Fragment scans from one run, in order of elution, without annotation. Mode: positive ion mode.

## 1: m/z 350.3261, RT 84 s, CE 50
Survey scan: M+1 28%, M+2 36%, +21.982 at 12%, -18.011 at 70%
mz,intensity
52.1753,100
61.7576,82
79.6707,85
81.3678,81
149.6734,97
211.0505,78
229.3506,88
254.5133,96

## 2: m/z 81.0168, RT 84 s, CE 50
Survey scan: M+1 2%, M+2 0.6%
mz,intensity
42.0339,4
63.0064,7
64.0142,2
65.9935,17
81.0169,100

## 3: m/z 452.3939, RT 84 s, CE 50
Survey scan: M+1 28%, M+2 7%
mz,intensity
89.0595,100
124.0085,52
374.1074,58

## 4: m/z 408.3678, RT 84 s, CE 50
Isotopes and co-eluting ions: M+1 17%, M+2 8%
mz,intensity
52.5631,92
69.6924,89
112.5432,98
132.5079,100
142.2331,84
143.0970,75
152.3480,90
169.2892,87
188.9290,91
215.7305,87
239.7083,91

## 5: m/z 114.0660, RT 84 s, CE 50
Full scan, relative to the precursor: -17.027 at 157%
mz,intensity
44.0494,100
72.0807,15
80.9832,10
96.0801,10
114.0659,81

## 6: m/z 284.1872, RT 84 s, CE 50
mz,intensity
56.8002,38
89.0599,100
133.4148,51
231.7320,48

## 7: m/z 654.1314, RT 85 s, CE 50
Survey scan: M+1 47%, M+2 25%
mz,intensity
152.1183,4
485.1043,7
486.1115,6
499.1271,10
500.1289,16
501.0461,4
501.1366,66
536.1095,5
559.1458,18
560.1494,43
595.1119,7
618.1531,8
619.1638,45
654.1321,100

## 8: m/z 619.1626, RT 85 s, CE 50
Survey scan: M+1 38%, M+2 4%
mz,intensity
244.1887,2
268.9870,3
443.0980,2
458.1176,2
485.1093,5
486.1152,5
499.1212,3
500.1286,9
501.1372,68
514.0790,2
515.1570,3
545.1111,2
560.1512,22
619.1639,100

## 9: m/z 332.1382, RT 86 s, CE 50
mz,intensity
58.0650,39
91.0541,100
240.2684,23

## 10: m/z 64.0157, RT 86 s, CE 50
mz,intensity
47.8857,100

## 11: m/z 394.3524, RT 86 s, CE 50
mz,intensity
92.9661,64
186.2137,76
323.2548,100
341.3545,61
394.3482,100

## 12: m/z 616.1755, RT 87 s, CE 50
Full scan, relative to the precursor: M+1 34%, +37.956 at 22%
mz,intensity
467.0932,3
468.1025,5
469.1100,2
470.1183,2
471.1233,2
481.1089,3
482.1180,9
483.1262,17
484.1341,2
496.1340,4
497.1417,50
498.1497,79
557.1625,78
616.1757,100

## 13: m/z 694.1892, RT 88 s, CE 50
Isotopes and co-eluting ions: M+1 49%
mz,intensity
123.9664,3
260.8456,5
464.3460,5
468.1039,6
483.1284,13
497.1417,45
498.1494,69
557.1626,88
616.1769,100
657.1978,4

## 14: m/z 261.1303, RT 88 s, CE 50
mz,intensity
81.0912,86
128.9389,84
146.9516,86
261.1341,100

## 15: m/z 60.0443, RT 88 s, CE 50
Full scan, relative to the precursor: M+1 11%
mz,intensity
42.0337,1
43.0178,37
60.0443,100

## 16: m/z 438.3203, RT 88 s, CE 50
mz,intensity
78.4748,26
89.0599,100
133.0858,34
271.6473,29

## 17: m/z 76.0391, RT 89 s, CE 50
mz,intensity
48.2716,23
76.0392,100

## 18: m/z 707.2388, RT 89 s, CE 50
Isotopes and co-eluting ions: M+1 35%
mz,intensity
76.8466,95
79.3652,74
185.4913,90
188.9476,81
441.0564,100

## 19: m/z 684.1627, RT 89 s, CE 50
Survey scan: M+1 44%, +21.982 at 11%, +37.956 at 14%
mz,intensity
145.9035,19
175.9819,17
498.1550,27
521.1362,100
551.8934,25
594.1713,65
638.1556,19

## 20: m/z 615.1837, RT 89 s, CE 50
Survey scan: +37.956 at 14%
mz,intensity
262.1054,3
424.7240,3
467.1105,3
480.1222,4
481.1282,11
482.1317,16
495.1415,6
496.1499,49
497.1563,76
498.1504,15
555.1616,5
556.1699,62
557.1659,12
615.1833,100

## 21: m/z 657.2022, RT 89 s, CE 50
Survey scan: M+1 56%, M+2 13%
mz,intensity
210.9278,100
320.3259,83
502.1352,85

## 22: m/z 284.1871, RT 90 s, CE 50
mz,intensity
54.5151,44
55.4028,45
58.0713,46
89.0600,100
192.1897,46

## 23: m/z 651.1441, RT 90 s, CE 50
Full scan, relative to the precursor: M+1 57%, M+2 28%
mz,intensity
379.3804,13
500.1272,30
501.1372,100
559.1475,22
560.1479,76
616.1730,50
618.1633,15
619.1684,72

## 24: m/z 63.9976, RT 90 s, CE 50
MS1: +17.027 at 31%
mz,intensity
44.1321,91
44.5051,100
53.6041,100
53.6284,83
54.5746,74

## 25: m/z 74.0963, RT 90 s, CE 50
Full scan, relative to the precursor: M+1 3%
mz,intensity
46.0651,11
74.0964,100

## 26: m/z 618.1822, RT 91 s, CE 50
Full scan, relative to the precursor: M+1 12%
mz,intensity
471.1090,7
472.1192,4
484.1251,14
485.1220,11
486.1329,12
497.1298,4
498.1463,20
499.1525,38
500.1516,64
501.1498,86
557.2756,4
558.1648,13
559.1683,12
560.1691,100

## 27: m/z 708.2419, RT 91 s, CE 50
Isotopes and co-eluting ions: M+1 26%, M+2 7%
mz,intensity
87.9057,15
274.2783,16
327.0777,72
338.1306,19
373.0920,15
383.1390,55
439.2038,46
476.7183,17
492.3262,18
495.2640,100
551.3270,56
607.3850,30

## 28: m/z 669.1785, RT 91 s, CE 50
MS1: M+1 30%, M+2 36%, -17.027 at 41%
mz,intensity
92.0281,11
483.1301,12
497.1418,37
498.1497,46
557.1619,83
616.1740,100

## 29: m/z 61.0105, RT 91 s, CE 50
mz,intensity
44.0130,19
44.0211,35
53.9047,14
61.0107,100

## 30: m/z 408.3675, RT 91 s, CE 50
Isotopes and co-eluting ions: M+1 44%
mz,intensity
60.3655,100
140.7384,95
157.8086,99
204.3201,91

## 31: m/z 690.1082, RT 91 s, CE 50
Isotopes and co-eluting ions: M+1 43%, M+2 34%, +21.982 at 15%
mz,intensity
497.1411,67
498.1491,69
557.1639,100
616.1763,94

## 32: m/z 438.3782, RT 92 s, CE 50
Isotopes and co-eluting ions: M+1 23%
mz,intensity
68.9127,56
79.3570,58
89.0597,100
90.6072,49
102.3640,64
111.6945,58
154.7918,58
182.1115,61

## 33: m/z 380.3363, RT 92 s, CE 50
mz,intensity
51.1782,87
56.8438,100
60.7818,75
122.0850,79
267.6795,97

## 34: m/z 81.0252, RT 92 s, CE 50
mz,intensity
42.0338,16
48.9907,3
63.0064,49
64.0143,11
64.9858,3
65.9935,100

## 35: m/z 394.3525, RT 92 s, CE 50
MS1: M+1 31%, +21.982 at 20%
mz,intensity
63.4135,100
84.3717,80
109.8238,85
152.9420,89
323.2588,89

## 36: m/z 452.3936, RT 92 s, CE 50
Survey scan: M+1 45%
mz,intensity
57.1405,50
84.0000,44
89.0597,100
246.3870,47
319.6474,47

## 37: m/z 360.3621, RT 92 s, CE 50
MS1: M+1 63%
mz,intensity
58.0653,29
64.9552,28
91.0544,100
111.9792,30
300.3656,29
360.3635,52

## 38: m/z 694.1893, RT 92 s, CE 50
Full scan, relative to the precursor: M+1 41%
mz,intensity
468.1023,3
482.1184,5
483.1265,10
497.1420,34
498.1497,49
557.1626,64
616.1757,100
657.1998,2

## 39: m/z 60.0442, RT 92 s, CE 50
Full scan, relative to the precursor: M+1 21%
mz,intensity
42.0337,1
43.0178,36
60.0443,100

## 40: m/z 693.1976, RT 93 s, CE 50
mz,intensity
228.9805,9
312.0455,12
346.9118,12
467.1072,12
482.1346,18
496.1502,62
497.1562,43
526.7262,12
556.1707,73
557.1639,22
615.1844,100
616.1785,24

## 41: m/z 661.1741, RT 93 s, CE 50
mz,intensity
468.1017,13
482.1177,19
483.1267,43
484.1382,25
485.1428,68
497.1402,55
498.1486,100
543.1465,22
544.1574,55
557.1634,85
615.1665,29
616.1760,59
617.1794,32
633.1728,14

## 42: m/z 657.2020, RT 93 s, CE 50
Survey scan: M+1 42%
mz,intensity
235.7769,100
247.2865,92
274.0778,88
471.7387,100
615.1831,97

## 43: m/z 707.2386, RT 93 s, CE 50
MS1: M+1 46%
mz,intensity
85.2255,40
100.5630,48
498.1467,71
557.1639,59
616.1731,100

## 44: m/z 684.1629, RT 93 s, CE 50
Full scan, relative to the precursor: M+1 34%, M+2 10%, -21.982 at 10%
mz,intensity
214.2067,5
323.2535,5
497.1487,7
498.1508,18
521.1398,100
550.1796,10
562.1677,8
579.1509,14
594.1693,65
612.1799,17
638.1596,13
656.1720,18

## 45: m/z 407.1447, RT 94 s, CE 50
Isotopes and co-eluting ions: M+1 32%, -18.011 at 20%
mz,intensity
55.4650,36
65.2346,33
83.1516,33
123.3920,29
126.6670,32
241.0980,35
287.1035,61
347.1235,100

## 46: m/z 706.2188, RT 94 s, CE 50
mz,intensity
146.8442,34
169.9885,32
497.1450,50
498.1550,47
557.1592,62
616.1749,100
627.5630,37

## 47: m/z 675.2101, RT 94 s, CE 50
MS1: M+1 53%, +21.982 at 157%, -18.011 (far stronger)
mz,intensity
118.8792,69
162.2085,71
498.1479,100
558.1686,81
617.1821,72

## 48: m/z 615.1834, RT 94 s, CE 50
mz,intensity
466.1035,3
467.1091,5
480.1206,3
481.1277,9
482.1317,12
483.1315,3
495.1444,8
496.1497,46
497.1559,65
498.1493,10
555.1655,4
556.1699,65
557.1630,10
615.1830,100

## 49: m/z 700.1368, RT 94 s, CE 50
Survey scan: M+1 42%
mz,intensity
121.2838,35
143.5871,35
309.1123,37
537.1142,41
610.1461,100

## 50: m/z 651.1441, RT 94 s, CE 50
mz,intensity
96.9829,17
256.0693,17
482.1225,32
483.1255,67
497.1436,77
498.1512,60
541.1308,38
542.1416,41
557.1682,58
592.1237,21
600.1512,23
615.1698,100
651.1410,44

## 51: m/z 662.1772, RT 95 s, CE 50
mz,intensity
325.3188,43
327.7963,53
354.9174,50
498.1446,59
499.1529,100
616.1636,61
618.1865,77

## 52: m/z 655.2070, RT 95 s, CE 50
mz,intensity
129.0656,75
167.1937,80
226.0990,81
324.8706,92
407.0418,100
651.0654,82

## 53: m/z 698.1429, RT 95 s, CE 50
mz,intensity
172.1435,39
256.0579,38
499.1499,65
500.1581,78
503.1363,49
559.1658,47
618.1862,100

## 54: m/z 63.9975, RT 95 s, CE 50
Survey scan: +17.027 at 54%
mz,intensity
46.9949,62
50.2449,47
57.9488,43
63.9979,100

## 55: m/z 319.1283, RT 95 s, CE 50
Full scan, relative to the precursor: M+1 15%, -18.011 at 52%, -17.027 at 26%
mz,intensity
109.0767,50
160.9974,53
167.0512,80
304.0990,100
319.1245,63

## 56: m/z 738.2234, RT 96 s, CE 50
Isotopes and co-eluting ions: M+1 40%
mz,intensity
107.9068,45
497.1439,43
498.1543,74
518.7432,50
557.1664,57
616.1770,100

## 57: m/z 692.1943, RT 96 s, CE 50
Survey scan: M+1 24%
mz,intensity
78.0387,6
104.0490,6
268.1790,7
386.1749,6
417.8371,6
466.1096,7
481.1304,13
495.1487,48
496.1559,66
536.6783,6
555.1689,87
582.8889,7
614.1801,100
616.1832,8

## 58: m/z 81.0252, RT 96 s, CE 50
mz,intensity
42.0338,13
48.9907,2
61.0105,2
63.0064,39
64.0143,10
64.9857,3
65.9935,100

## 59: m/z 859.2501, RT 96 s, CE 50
mz,intensity
124.0390,38
128.8477,34
150.1969,36
497.1445,77
498.1501,99
557.1604,71
616.1805,100

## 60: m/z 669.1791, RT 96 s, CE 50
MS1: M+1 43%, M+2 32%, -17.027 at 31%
mz,intensity
136.9220,15
185.1905,22
498.1553,50
557.1664,81
616.1766,100

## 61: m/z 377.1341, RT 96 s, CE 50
mz,intensity
53.7734,89
74.7118,100
114.9538,84
197.0155,86

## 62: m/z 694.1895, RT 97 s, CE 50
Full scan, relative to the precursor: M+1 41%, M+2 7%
mz,intensity
468.1018,3
482.1195,5
483.1255,11
496.1380,2
497.1417,39
498.1499,58
557.1628,71
616.1758,100

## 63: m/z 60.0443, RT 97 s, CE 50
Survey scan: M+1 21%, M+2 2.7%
mz,intensity
42.0337,1
43.0178,35
60.0443,100

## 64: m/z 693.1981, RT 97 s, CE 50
mz,intensity
387.4155,26
496.1567,41
497.1546,88
556.1723,80
557.1562,28
615.1862,100
616.1727,31

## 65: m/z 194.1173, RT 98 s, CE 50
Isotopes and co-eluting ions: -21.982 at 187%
mz,intensity
58.0650,39
60.9174,34
135.0443,99
194.1178,100

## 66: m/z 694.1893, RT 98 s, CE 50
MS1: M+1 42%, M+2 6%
mz,intensity
336.1476,11
483.1263,17
484.1318,12
485.1349,15
497.1422,36
498.1456,77
499.1490,41
500.1569,64
557.1617,49
558.1664,16
559.1677,79
616.1769,72
617.1819,18
618.1824,100

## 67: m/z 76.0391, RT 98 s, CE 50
mz,intensity
49.5842,42
54.4336,46
64.2496,42
66.5553,37
72.4201,36
76.0394,100

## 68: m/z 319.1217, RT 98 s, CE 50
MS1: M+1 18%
mz,intensity
82.0651,68
87.0021,58
109.0758,68
167.0504,100
204.8998,55
304.0993,87
319.1222,69

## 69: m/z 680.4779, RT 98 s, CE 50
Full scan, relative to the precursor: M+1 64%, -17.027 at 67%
mz,intensity
71.7576,100
87.8936,100
274.7049,97
346.1072,96

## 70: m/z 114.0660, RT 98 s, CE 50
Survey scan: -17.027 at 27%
mz,intensity
44.0495,99
114.0663,100

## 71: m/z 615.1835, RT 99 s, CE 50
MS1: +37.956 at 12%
mz,intensity
466.1044,5
467.1129,6
481.1261,9
482.1311,12
483.1287,3
495.1455,8
496.1505,52
497.1562,75
497.2500,3
498.1497,11
555.1663,5
556.1705,76
557.1624,10
615.1830,100

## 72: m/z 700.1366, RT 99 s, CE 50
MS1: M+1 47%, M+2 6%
mz,intensity
241.2328,61
326.3907,67
441.5201,66
497.1436,62
498.1482,100
610.1404,88

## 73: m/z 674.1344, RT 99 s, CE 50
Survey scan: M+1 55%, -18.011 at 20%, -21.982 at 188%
mz,intensity
483.1201,26
497.1437,32
498.1508,74
521.1412,28
557.1649,87
594.1699,20
616.1748,100

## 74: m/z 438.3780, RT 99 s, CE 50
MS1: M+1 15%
mz,intensity
91.5103,47
125.3783,48
133.0867,100
306.0392,52
406.9066,51

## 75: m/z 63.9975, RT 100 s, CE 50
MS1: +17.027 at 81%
mz,intensity
40.0214,86
40.6135,90
41.4031,83
45.1558,84
46.0219,85
49.9016,100
51.0834,86
51.6294,85
54.9860,86
56.4765,99
57.1929,81
57.8616,80
62.0717,86
62.4276,85

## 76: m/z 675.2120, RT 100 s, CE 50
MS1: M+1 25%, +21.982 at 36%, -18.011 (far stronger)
mz,intensity
260.0207,45
493.5739,44
499.1553,81
522.1425,59
555.3403,54
558.1678,77
617.1829,100

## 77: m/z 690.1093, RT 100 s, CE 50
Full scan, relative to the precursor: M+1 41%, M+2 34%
mz,intensity
74.8786,30
174.7925,33
310.9364,36
497.1410,77
498.1497,100
540.6381,33
557.1634,100
569.5280,31
616.1776,78

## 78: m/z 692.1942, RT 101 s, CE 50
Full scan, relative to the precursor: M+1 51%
mz,intensity
199.0874,23
495.1427,33
496.1557,54
498.1526,37
555.1688,73
614.1798,100
616.1785,35
618.1834,35

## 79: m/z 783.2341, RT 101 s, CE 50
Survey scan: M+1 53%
mz,intensity
136.1365,6
377.1148,5
482.1224,7
483.1275,7
497.1414,35
498.1492,49
557.1619,65
609.2945,7
616.1770,100

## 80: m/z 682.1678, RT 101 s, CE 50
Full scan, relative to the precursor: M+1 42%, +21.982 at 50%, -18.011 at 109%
mz,intensity
102.8242,83
202.0341,72
228.4201,75
301.5292,67
519.1477,100

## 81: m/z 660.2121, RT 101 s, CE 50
mz,intensity
353.3935,18
418.1704,17
497.1426,49
498.1536,70
557.1644,80
614.1595,21
616.1747,100
632.1680,28

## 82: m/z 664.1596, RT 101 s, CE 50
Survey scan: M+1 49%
mz,intensity
146.8619,30
328.0822,25
390.3455,24
495.2686,45
496.2684,40
500.1313,27
501.1385,68
547.1408,32
619.1632,100
633.1859,37

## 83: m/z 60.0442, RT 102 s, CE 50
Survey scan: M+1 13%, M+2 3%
mz,intensity
42.0337,2
43.0178,37
60.0443,100

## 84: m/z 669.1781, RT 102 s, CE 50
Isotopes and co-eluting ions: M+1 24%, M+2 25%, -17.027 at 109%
mz,intensity
97.9855,19
143.0712,21
171.9096,17
498.1517,60
557.1671,63
616.1766,100

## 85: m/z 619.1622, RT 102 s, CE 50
mz,intensity
469.1045,5
470.1015,7
471.1109,8
483.1205,7
484.1273,15
485.1269,17
486.1327,16
498.1439,26
499.1494,44
500.1518,67
501.1558,91
558.1653,13
559.1725,16
560.1689,100

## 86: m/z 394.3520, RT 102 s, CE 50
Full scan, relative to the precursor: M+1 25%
mz,intensity
80.0587,99
118.9175,91
259.7376,100
295.8929,100

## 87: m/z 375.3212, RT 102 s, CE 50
mz,intensity
58.8997,69
64.8974,71
74.5169,66
75.2943,100
174.9224,68
316.5277,72

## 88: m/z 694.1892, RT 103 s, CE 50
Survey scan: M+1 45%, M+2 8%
mz,intensity
312.2007,2
468.1052,2
482.1201,5
483.1242,13
496.1384,2
497.1412,36
498.1492,52
557.1624,68
616.1755,100

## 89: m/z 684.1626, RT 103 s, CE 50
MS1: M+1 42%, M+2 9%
mz,intensity
73.0469,6
380.7183,5
497.1441,6
498.1498,18
521.1388,100
535.1513,7
550.1760,10
562.1665,9
579.1465,11
594.1673,66
611.0433,5
612.1817,20
638.1566,10
656.1702,19

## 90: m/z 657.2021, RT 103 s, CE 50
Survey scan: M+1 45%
mz,intensity
76.4611,86
88.4944,100
99.7712,80
105.8133,83
153.2289,73
206.7921,73
213.5858,82
353.3841,81
616.1797,87

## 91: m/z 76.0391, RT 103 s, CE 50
mz,intensity
52.0848,36
62.6073,37
65.1751,37
76.0393,100

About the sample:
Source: Homo sapiens (uninfected)
Mass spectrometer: Thermo Orbitrap Exploris 240
This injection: health: uninfected; time: 8 h; treatment: vehicle (DMSO); material: red blood cells; chromatography: HILIC; Atlantis Premier BEH Z-HILIC (100 x 2.1mm, 1.7um)
Project: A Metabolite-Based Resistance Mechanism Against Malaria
